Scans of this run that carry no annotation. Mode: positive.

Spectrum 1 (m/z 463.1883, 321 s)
INTENSE, 30-100% | 463.1884
MODERATE, 10-30% | 347.1060
FAINT, 0-10% | 149.0557 / 227.1200 / 233.0742 / 348.1073 / 349.1101 / 461.2119 / 461.2837

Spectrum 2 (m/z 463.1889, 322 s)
INTENSE, 30-100% | 463.1878
MODERATE, 10-30% | 347.1052
FAINT, 0-10% | 149.0605 / 215.0210 / 233.0733 / 243.0768 / 348.1077 / 461.2130 / 461.2482 / 461.2797

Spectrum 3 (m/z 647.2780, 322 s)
INTENSE, 30-100% | 337.1010 / 409.1572
MODERATE, 10-30% | 410.1602
FAINT, 0-10% | 149.0582 / 169.0969 / 227.1406 / 261.1068 / 333.1964 / 338.1046 / 411.1629

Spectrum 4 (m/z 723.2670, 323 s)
INTENSE, 30-100% | 409.1570
MODERATE, 10-30% | 337.1006 / 410.1609
FAINT, 0-10% | 335.2186 / 411.1642

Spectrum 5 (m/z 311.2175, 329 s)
INTENSE, 30-100% | 105.0320 / 149.0566
MODERATE, 10-30% | 119.0468
FAINT, 0-10% | 91.0544 / 107.0857 / 125.0932 / 133.1011 / 147.1147 / 197.0102 / 215.0282

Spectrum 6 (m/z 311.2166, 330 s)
INTENSE, 30-100% | 105.0332 / 149.0576
MODERATE, 10-30% | 93.0706
FAINT, 0-10% | 95.0484 / 95.0860 / 121.1018 / 123.0786 / 135.1163 / 139.1121 / 147.0459

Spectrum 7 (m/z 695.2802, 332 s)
INTENSE, 30-100% | 635.2565 / 695.2787
MODERATE, 10-30% | 253.1547 / 337.1010 / 351.2083 / 371.2039 / 575.2385 / 636.2610
FAINT, 0-10% | 353.1948 / 379.2007

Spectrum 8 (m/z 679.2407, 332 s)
INTENSE, 30-100% | 337.1000 / 365.1310
MODERATE, 10-30% | 338.1023 / 366.1352
FAINT, 0-10% | 351.2056 / 365.1895 / 367.1376 / 369.1877 / 385.1860

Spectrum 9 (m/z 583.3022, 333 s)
INTENSE, 30-100% | 337.0997 / 583.3014
MODERATE, 10-30% | 267.1527 / 269.1347 / 338.1049 / 581.2862 / 581.3217
FAINT, 0-10% | 227.1271 / 371.2186 / 395.1972

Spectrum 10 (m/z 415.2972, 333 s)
INTENSE, 30-100% | 415.2988
MODERATE, 10-30% | 413.2795
FAINT, 0-10% | 105.0331 / 125.0947 / 149.0569 / 197.0108 / 215.0196 / 367.1795

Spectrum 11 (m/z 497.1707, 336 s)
INTENSE, 30-100% | 261.1079 / 497.1728
FAINT, 0-10% | 111.0770 / 133.0840 / 215.0210 / 233.0761 / 262.1110 / 277.0695 / 495.1927 / 495.2837

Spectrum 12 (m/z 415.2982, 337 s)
INTENSE, 30-100% | 415.2983
MODERATE, 10-30% | 413.2822
FAINT, 0-10% | 105.0341 / 125.0966 / 149.0580 / 197.0084

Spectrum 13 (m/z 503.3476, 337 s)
INTENSE, 30-100% | 503.3487
MODERATE, 10-30% | 501.3324
FAINT, 0-10% | 197.0081 / 233.0737 / 261.1075 / 262.1099 / 289.1284 / 501.2430 / 501.2795

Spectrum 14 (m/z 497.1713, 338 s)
INTENSE, 30-100% | 497.1707
MODERATE, 10-30% | 233.0753 / 261.1036
FAINT, 0-10% | 234.0802 / 262.1086 / 285.0586 / 305.0956 / 375.1330 / 381.0891 / 382.0925

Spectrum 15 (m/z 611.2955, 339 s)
INTENSE, 30-100% | 611.2961
MODERATE, 10-30% | 261.1109 / 423.1921 / 437.2089
FAINT, 0-10% | 149.0572 / 211.0898 / 227.1235 / 262.1108 / 337.0999 / 424.2014

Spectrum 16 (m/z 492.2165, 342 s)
INTENSE, 30-100% | 105.0326 / 149.0197 / 149.0584 / 163.0719 / 233.0745 / 277.0646 / 381.0849
MODERATE, 10-30% | 129.0504 / 375.1385 / 489.2820

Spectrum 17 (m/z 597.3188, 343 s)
INTENSE, 30-100% | 597.3154
MODERATE, 10-30% | 409.2131 / 595.3358
FAINT, 0-10% | 171.1006 / 211.0928 / 227.1261 / 337.0999 / 407.0512 / 410.2179 / 437.2090

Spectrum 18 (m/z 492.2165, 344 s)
INTENSE, 30-100% | 105.0343 / 149.0235 / 149.0578 / 163.0753 / 233.0761 / 277.0635 / 375.1348 / 381.0865
MODERATE, 10-30% | 150.0612 / 489.2987

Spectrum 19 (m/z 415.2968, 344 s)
INTENSE, 30-100% | 415.2978
MODERATE, 10-30% | 413.2805
FAINT, 0-10% | 105.0345 / 147.1130 / 149.0531 / 397.2722

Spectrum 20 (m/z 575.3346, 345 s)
INTENSE, 30-100% | 227.1244 / 261.1058 / 337.0996
MODERATE, 10-30% | 125.0951 / 171.0992 / 189.1094 / 245.1341 / 338.1052 / 365.1314 / 387.2327

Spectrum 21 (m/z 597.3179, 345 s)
INTENSE, 30-100% | 595.3361 / 597.3160
MODERATE, 10-30% | 211.0908 / 409.2114 / 437.2082
FAINT, 0-10% | 337.1021 / 338.1010 / 387.2353 / 407.0549 / 410.2222

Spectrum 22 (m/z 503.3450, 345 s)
INTENSE, 30-100% | 501.3317 / 503.3474
MODERATE, 10-30% | 317.1667
FAINT, 0-10% | 109.1014 / 149.0582 / 233.0837 / 261.1027 / 262.1081

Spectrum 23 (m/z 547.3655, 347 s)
INTENSE, 30-100% | 337.1012 / 545.3547 / 547.3705
MODERATE, 10-30% | 233.0740 / 338.1019
FAINT, 0-10% | 261.1031 / 335.2156 / 337.2267 / 339.1006 / 431.2767

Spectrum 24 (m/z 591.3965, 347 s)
INTENSE, 30-100% | 591.3974
MODERATE, 10-30% | 227.1248 / 337.1015 / 371.2024 / 589.3859
FAINT, 0-10% | 189.1119 / 369.1896 / 381.1298 / 381.2301 / 589.3275

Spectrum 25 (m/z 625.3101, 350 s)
INTENSE, 30-100% | 622.0192
MODERATE, 10-30% | 539.9991 / 623.0224 / 625.3101
FAINT, 0-10% | 437.2097 / 477.9821 / 558.0095

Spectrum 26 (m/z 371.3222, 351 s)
INTENSE, 30-100% | 268.2596
MODERATE, 10-30% | 269.2604
FAINT, 0-10% | 107.0864 / 211.2017 / 353.1953 / 369.1888 / 369.2535

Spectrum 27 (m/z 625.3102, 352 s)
INTENSE, 30-100% | 622.0200
MODERATE, 10-30% | 539.9983 / 623.0226
FAINT, 0-10% | 477.9828 / 558.0082 / 625.3109

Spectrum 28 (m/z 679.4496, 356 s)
INTENSE, 30-100% | 337.1001 / 365.1315 / 679.4506
MODERATE, 10-30% | 366.1349
FAINT, 0-10% | 335.2131 / 338.1064 / 363.1128 / 367.2037 / 677.3763 / 677.4256

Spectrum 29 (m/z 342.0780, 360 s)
INTENSE, 30-100% | 105.0329 / 149.0576
MODERATE, 10-30% | 150.9822 / 195.0077 / 212.9815 / 238.9971 / 283.0228
FAINT, 0-10% | 106.0362 / 168.9917 / 265.0113

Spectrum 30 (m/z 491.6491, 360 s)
INTENSE, 30-100% | 149.0580 / 334.0919
MODERATE, 10-30% | 105.0329 / 335.0947 / 371.0753 / 475.1002
FAINT, 0-10% | 215.0201 / 285.0607 / 389.0861 / 476.1036

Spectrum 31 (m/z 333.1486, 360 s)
INTENSE, 30-100% | 149.0579
MODERATE, 10-30% | 105.0329 / 150.0611
FAINT, 0-10% | 197.0099 / 215.0197

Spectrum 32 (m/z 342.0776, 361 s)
INTENSE, 30-100% | 105.0330 / 149.0582
MODERATE, 10-30% | 150.9828 / 168.9924 / 195.0069 / 212.9816 / 238.9966 / 283.0223
FAINT, 0-10% | 106.0362 / 150.0609

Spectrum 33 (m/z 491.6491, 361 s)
INTENSE, 30-100% | 149.0580 / 334.0919
MODERATE, 10-30% | 105.0329 / 215.0198 / 335.0948 / 371.0760 / 475.1004
FAINT, 0-10% | 285.0608 / 389.0862 / 476.1035

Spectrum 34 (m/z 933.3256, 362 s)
INTENSE, 30-100% | 619.2169 / 620.2205
MODERATE, 10-30% | 621.2182 / 637.2269
FAINT, 0-10% | 469.0424 / 638.2291

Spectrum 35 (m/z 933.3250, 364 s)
INTENSE, 30-100% | 619.2162 / 620.2187
MODERATE, 10-30% | 621.2187 / 637.2258
FAINT, 0-10% | 373.2203 / 469.0420 / 638.2303 / 669.3219

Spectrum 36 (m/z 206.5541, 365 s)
INTENSE, 30-100% | 105.0337 / 178.9996 / 197.0089
MODERATE, 10-30% | 77.0382 / 95.0479 / 150.9820 / 160.9905
FAINT, 0-10% | 116.9992 / 168.9930 / 198.0141

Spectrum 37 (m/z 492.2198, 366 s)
INTENSE, 30-100% | 105.0328 / 149.0576 / 334.0913
MODERATE, 10-30% | 371.0750 / 475.0997
FAINT, 0-10% | 215.0197 / 285.0605 / 335.0944 / 389.0848 / 476.1026

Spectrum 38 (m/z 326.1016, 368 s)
INTENSE, 30-100% | 105.0337 / 149.0579
MODERATE, 10-30% | 199.0435 / 225.0581
FAINT, 0-10% | 106.0358 / 121.0994 / 133.0989 / 150.0600 / 181.0346 / 303.0610

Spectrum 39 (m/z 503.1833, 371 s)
INTENSE, 30-100% | 149.0577
MODERATE, 10-30% | 105.0328 / 150.0613
FAINT, 0-10% | 99.0439 / 193.0807 / 282.0793

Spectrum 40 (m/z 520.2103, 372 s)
INTENSE, 30-100% | 149.0573
MODERATE, 10-30% | 105.0320 / 150.0617 / 184.0703
FAINT, 0-10% | 193.0835 / 337.1248 / 517.3056

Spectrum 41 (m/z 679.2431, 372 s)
INTENSE, 30-100% | 337.1009 / 365.1305
MODERATE, 10-30% | 366.1341
FAINT, 0-10% | 337.2285 / 338.1007 / 339.2462 / 361.2255 / 365.2289 / 677.4310

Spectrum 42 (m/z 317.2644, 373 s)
INTENSE, 30-100% | 105.0328 / 149.0575
MODERATE, 10-30% | 150.0603
FAINT, 0-10% | 81.0694 / 106.0354 / 109.0991

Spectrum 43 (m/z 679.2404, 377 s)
INTENSE, 30-100% | 337.0994 / 365.1307
MODERATE, 10-30% | 366.1347
FAINT, 0-10% | 337.2292 / 338.1035 / 365.2288 / 367.2000 / 677.4279

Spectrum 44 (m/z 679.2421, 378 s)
INTENSE, 30-100% | 337.1007 / 365.1297
MODERATE, 10-30% | 351.1144 / 366.1339
FAINT, 0-10% | 337.2281 / 338.1029 / 352.1208 / 365.2205 / 677.4265

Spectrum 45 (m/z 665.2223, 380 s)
INTENSE, 30-100% | 337.0996 / 351.1154
MODERATE, 10-30% | 338.1023 / 352.1185
FAINT, 0-10% | 353.1191 / 371.2029

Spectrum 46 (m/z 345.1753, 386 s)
INTENSE, 30-100% | 105.0325 / 163.0742 / 345.1753
MODERATE, 10-30% | 233.0515 / 289.1150
FAINT, 0-10% | 119.0488 / 149.0562 / 164.0773 / 215.0400 / 290.1172

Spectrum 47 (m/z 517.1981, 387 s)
INTENSE, 30-100% | 149.0576
MODERATE, 10-30% | 105.0326 / 150.0613
FAINT, 0-10% | 193.0832 / 233.0763

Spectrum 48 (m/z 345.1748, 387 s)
INTENSE, 30-100% | 105.0322 / 163.0732 / 289.1123 / 345.1755
MODERATE, 10-30% | 119.0487 / 149.0585 / 233.0530 / 290.1162
FAINT, 0-10% | 190.9509 / 215.0346

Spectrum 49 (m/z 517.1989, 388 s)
INTENSE, 30-100% | 149.0573
MODERATE, 10-30% | 105.0322 / 150.0612
FAINT, 0-10% | 113.0607 / 193.0835 / 233.0745

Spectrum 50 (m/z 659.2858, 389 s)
INTENSE, 30-100% | 345.1761 / 347.1544
MODERATE, 10-30% | 337.1010 / 346.1784
FAINT, 0-10% | 149.0564 / 289.1145 / 338.1012 / 345.1266 / 348.1590 / 365.1326

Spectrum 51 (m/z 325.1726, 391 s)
INTENSE, 30-100% | 136.9975 / 138.9771 / 156.9878
MODERATE, 10-30% | 98.9842
FAINT, 0-10% | 109.0036 / 110.9824 / 138.0037 / 155.0085 / 211.0690 / 213.0492

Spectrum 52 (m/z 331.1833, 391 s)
INTENSE, 30-100% | 105.0326 / 149.0581
MODERATE, 10-30% | 150.0591
FAINT, 0-10% | 107.0846

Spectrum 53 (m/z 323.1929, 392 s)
INTENSE, 30-100% | 136.9976
MODERATE, 10-30% | 109.0037 / 156.9862
FAINT, 0-10% | 98.9828 / 110.9844 / 138.9760 / 155.0098 / 211.0693 / 215.0160

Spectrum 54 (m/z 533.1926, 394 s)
INTENSE, 30-100% | 105.0323 / 163.0730 / 362.1220 / 503.1293 / 504.1334
MODERATE, 10-30% | 215.0194 / 363.1242 / 399.1058 / 521.1400
FAINT, 0-10% | 149.0589

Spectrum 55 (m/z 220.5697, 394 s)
INTENSE, 30-100% | 105.0329 / 197.0099 / 215.0197
MODERATE, 10-30% | 150.9827 / 160.9890 / 168.9904 / 178.9995 / 216.0228
FAINT, 0-10% | 95.0503 / 106.0371

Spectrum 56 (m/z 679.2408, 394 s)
INTENSE, 30-100% | 337.0993 / 365.1301
MODERATE, 10-30% | 338.1023 / 366.1333

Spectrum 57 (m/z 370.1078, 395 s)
INTENSE, 30-100% | 105.0321 / 163.0728
MODERATE, 10-30% | 106.0356 / 209.0221 / 253.0117
FAINT, 0-10% | 150.9795 / 156.9898 / 164.0769 / 168.9902 / 262.9927

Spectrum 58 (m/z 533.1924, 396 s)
INTENSE, 30-100% | 105.0324 / 163.0728 / 362.1218 / 503.1311 / 504.1328
MODERATE, 10-30% | 215.0175 / 363.1223 / 521.1420
FAINT, 0-10% | 399.1023 / 531.3465

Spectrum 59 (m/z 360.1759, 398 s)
INTENSE, 30-100% | 105.0326 / 163.0731
MODERATE, 10-30% | 164.0764
FAINT, 0-10% | 106.0355 / 178.9990 / 197.0077 / 215.0170

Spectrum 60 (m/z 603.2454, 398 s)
INTENSE, 30-100% | 261.1044 / 365.1299
MODERATE, 10-30% | 262.1087 / 366.1304
FAINT, 0-10% | 337.0992 / 367.1359 / 601.3581

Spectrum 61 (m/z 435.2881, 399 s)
INTENSE, 30-100% | 155.0683
MODERATE, 10-30% | 89.0588 / 105.0318 / 111.0440 / 145.1227 / 157.0837 / 163.1330 / 173.0786 / 217.1049 / 317.1917

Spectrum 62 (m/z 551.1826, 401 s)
INTENSE, 30-100% | 149.0574
MODERATE, 10-30% | 105.0329 / 150.0607
FAINT, 0-10% | 193.0828

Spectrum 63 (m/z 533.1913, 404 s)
INTENSE, 30-100% | 105.0323 / 163.0728 / 301.1042 / 362.1214 / 399.1049 / 503.1293 / 504.1325 / 521.1393
MODERATE, 10-30% | 215.0189 / 381.0960

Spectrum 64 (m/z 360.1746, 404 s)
INTENSE, 30-100% | 105.0323 / 163.0728
MODERATE, 10-30% | 215.0193
FAINT, 0-10% | 106.0358 / 164.0766 / 178.9985 / 197.0094

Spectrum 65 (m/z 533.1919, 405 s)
INTENSE, 30-100% | 105.0323 / 163.0727 / 301.1039 / 362.1212 / 399.1049 / 503.1290 / 521.1390
MODERATE, 10-30% | 215.0195 / 381.0942 / 504.1319

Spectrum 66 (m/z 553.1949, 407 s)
INTENSE, 30-100% | 149.0576 / 553.1946
MODERATE, 10-30% | 333.0873 / 431.1603
FAINT, 0-10% | 105.0322 / 106.0479 / 150.0623 / 163.0735 / 334.0912 / 432.1610

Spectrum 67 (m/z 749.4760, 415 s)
INTENSE, 30-100% | 89.0625 / 133.0890 / 177.1158 / 247.2105 / 291.2379 / 746.4536 / 746.9571 / 747.4682
MODERATE, 10-30% | 144.0799 / 166.0937

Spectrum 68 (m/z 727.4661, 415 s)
INTENSE, 30-100% | 89.0625 / 133.0891 / 177.1157 / 247.2107 / 291.2376 / 724.4399 / 724.9418 / 725.4484
MODERATE, 10-30% | 121.0673 / 166.0944

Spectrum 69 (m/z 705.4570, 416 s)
INTENSE, 30-100% | 365.1435
MODERATE, 10-30% | 366.1469
FAINT, 0-10% | 133.0887 / 702.4266

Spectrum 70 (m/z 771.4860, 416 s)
INTENSE, 30-100% | 771.4752
MODERATE, 10-30% | 133.0887
FAINT, 0-10% | 89.0624 / 144.0799 / 177.1164 / 247.2104 / 291.2379 / 768.4664 / 768.9749 / 769.4835

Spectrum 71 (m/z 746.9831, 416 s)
INTENSE, 30-100% | 89.0624 / 133.0889 / 144.0801 / 177.1160 / 247.2103 / 291.2374
MODERATE, 10-30% | 121.0673 / 147.0834 / 166.0936 / 451.2405

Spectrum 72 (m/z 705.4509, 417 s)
INTENSE, 30-100% | 365.1464 / 705.4406
MODERATE, 10-30% | 133.0900
FAINT, 0-10% | 89.0632 / 177.1174 / 247.2125 / 291.2398 / 366.1496 / 702.4315 / 702.9344

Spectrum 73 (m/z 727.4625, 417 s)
INTENSE, 30-100% | 727.4538
MODERATE, 10-30% | 133.0899
FAINT, 0-10% | 89.0631 / 144.0817 / 177.1176 / 247.2122 / 291.2388 / 724.4465 / 724.9495 / 725.4532

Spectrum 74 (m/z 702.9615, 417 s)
INTENSE, 30-100% | 89.0631 / 133.0899 / 177.1185 / 247.2120 / 291.2401 / 365.1465
MODERATE, 10-30% | 121.0684 / 144.0821 / 407.2146 / 451.2419

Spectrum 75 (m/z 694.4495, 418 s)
INTENSE, 30-100% | 89.0631 / 133.0901 / 144.0806 / 177.1180 / 247.2129 / 291.2396 / 407.2148 / 451.2424 / 691.4140
MODERATE, 10-30% | 495.2714

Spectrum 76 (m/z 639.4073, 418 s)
INTENSE, 30-100% | 639.3995
MODERATE, 10-30% | 636.3896
FAINT, 0-10% | 89.0627 / 121.0681 / 133.0900 / 177.1181 / 247.2122 / 291.2402 / 636.8918 / 637.3925

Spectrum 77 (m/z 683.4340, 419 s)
INTENSE, 30-100% | 683.4262
FAINT, 0-10% | 89.0622 / 133.0896 / 144.0821 / 177.1166 / 247.2124 / 291.2394 / 680.4175 / 680.9199 / 681.4240

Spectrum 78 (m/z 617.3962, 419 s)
INTENSE, 30-100% | 89.0629 / 121.0682 / 133.0895 / 247.2131 / 614.3762 / 614.8781
MODERATE, 10-30% | 177.1182 / 291.2389 / 540.0225 / 615.3807

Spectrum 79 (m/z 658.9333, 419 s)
INTENSE, 30-100% | 89.0631 / 121.0688 / 133.0900 / 144.0811 / 177.1178 / 247.2124 / 291.2398
MODERATE, 10-30% | 147.0852 / 407.2147 / 451.2433

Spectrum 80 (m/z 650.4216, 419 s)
INTENSE, 30-100% | 89.0628 / 133.0896 / 177.1170 / 247.2118 / 291.2404 / 337.1136 / 407.2155 / 451.2410 / 647.3876
MODERATE, 10-30% | 495.2691

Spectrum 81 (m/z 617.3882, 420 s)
INTENSE, 30-100% | 617.3836
MODERATE, 10-30% | 614.3749
FAINT, 0-10% | 89.0628 / 121.0685 / 133.0893 / 247.2115 / 319.2325 / 540.0173 / 614.8772 / 615.3777

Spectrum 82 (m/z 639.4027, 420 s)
INTENSE, 30-100% | 639.3966
MODERATE, 10-30% | 636.3881
FAINT, 0-10% | 89.0625 / 121.0684 / 133.0891 / 177.1155 / 247.2117 / 291.2395 / 636.8918 / 637.3945

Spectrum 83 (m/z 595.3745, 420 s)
INTENSE, 30-100% | 595.3701
MODERATE, 10-30% | 592.3605
FAINT, 0-10% | 89.0627 / 121.0687 / 133.0893 / 177.1171 / 247.2115 / 451.2390 / 592.8630 / 593.3651

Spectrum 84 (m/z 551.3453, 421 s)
INTENSE, 30-100% | 551.3428
MODERATE, 10-30% | 548.3334
FAINT, 0-10% | 89.0624 / 121.0678 / 133.0897 / 177.1176 / 247.2114 / 548.8359 / 549.3348 / 549.6614

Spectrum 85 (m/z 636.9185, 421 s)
INTENSE, 30-100% | 89.0634 / 121.0684 / 133.0892 / 144.0808 / 166.0956 / 177.1160 / 247.2124 / 291.2400 / 337.1125 / 633.4361

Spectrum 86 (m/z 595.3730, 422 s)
INTENSE, 30-100% | 595.3690
FAINT, 0-10% | 89.0625 / 121.0678 / 133.0892 / 177.1158 / 247.2117 / 291.2389 / 592.3599 / 592.8622 / 593.3650

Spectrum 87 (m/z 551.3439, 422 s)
INTENSE, 30-100% | 551.3422
MODERATE, 10-30% | 548.3332
FAINT, 0-10% | 89.0629 / 121.0677 / 133.0896 / 177.1165 / 247.2113 / 407.2142 / 548.8373 / 549.3347

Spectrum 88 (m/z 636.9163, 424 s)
INTENSE, 30-100% | 133.0885 / 247.2104 / 337.1115 / 338.1136 / 633.4296
MODERATE, 10-30% | 89.0626 / 121.0676 / 177.1180 / 291.2373 / 634.4333

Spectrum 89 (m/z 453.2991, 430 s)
INTENSE, 30-100% | 450.2895 / 450.7903 / 453.2984
MODERATE, 10-30% | 451.2942
FAINT, 0-10% | 89.0621 / 133.0884 / 241.2188 / 251.0875 / 275.1108 / 277.1016

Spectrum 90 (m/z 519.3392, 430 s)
INTENSE, 30-100% | 517.3774 / 519.3389
MODERATE, 10-30% | 516.3312
FAINT, 0-10% | 89.0613 / 133.0863 / 177.1164 / 516.8315

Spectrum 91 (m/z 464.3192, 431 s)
INTENSE, 30-100% | 89.0620 / 133.0888 / 177.1158 / 289.1587 / 337.1670 / 371.2113 / 377.1979 / 433.2043 / 461.2895
MODERATE, 10-30% | 353.2011

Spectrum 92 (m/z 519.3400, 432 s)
INTENSE, 30-100% | 517.3770 / 519.3389
MODERATE, 10-30% | 516.3286
FAINT, 0-10% | 89.0610 / 133.0892 / 144.0812 / 177.1136 / 516.8314

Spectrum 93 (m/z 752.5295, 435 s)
INTENSE, 30-100% | 752.5301
FAINT, 0-10% | 749.5068

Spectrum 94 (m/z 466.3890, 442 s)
INTENSE, 30-100% | 89.0619 / 133.0877 / 177.1147
MODERATE, 10-30% | 71.0878 / 85.1046 / 239.1490 / 283.1798 / 333.1921
FAINT, 0-10% | 289.1633 / 463.3046

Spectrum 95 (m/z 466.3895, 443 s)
INTENSE, 30-100% | 89.0620 / 133.0877 / 177.1145
MODERATE, 10-30% | 85.1032 / 283.1792 / 333.1933
FAINT, 0-10% | 71.0878 / 134.0933 / 239.1488 / 296.1945

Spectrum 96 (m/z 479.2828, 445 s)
INTENSE, 30-100% | 137.0020 / 219.0081
MODERATE, 10-30% | 89.0614 / 133.0884 / 191.0131 / 200.9966 / 237.0183
FAINT, 0-10% | 275.0710 / 283.1786 / 293.0797

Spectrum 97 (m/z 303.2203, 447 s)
INTENSE, 30-100% | 89.0255 / 145.0875
MODERATE, 10-30% | 71.0151 / 99.0102
FAINT, 0-10% | 251.0466 / 251.0838

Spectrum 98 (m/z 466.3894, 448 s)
INTENSE, 30-100% | 89.0617 / 133.0877 / 180.9919 / 252.1678
MODERATE, 10-30% | 152.9975 / 161.0683 / 162.9809 / 177.1145 / 199.0027 / 283.1786

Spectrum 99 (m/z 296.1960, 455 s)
INTENSE, 30-100% | 207.0560 / 251.0826 / 277.0988 / 296.1956
MODERATE, 10-30% | 161.0668 / 163.0299 / 183.0827 / 189.0440 / 205.0930 / 233.0722

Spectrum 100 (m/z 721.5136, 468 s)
INTENSE, 30-100% | 721.5125
FAINT, 0-10% | 365.1427 / 718.5176 / 719.4356 / 719.4957

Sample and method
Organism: Homo sapiens
Mass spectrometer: maXis
Study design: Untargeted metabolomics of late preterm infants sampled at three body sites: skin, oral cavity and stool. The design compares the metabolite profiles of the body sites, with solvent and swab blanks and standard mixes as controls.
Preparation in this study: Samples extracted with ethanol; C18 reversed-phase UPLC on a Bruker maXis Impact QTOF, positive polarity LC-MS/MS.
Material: skin swab
Method: C18 RP-UPLC maXis Impact positive mode
Clinical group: healthy late preterm infant
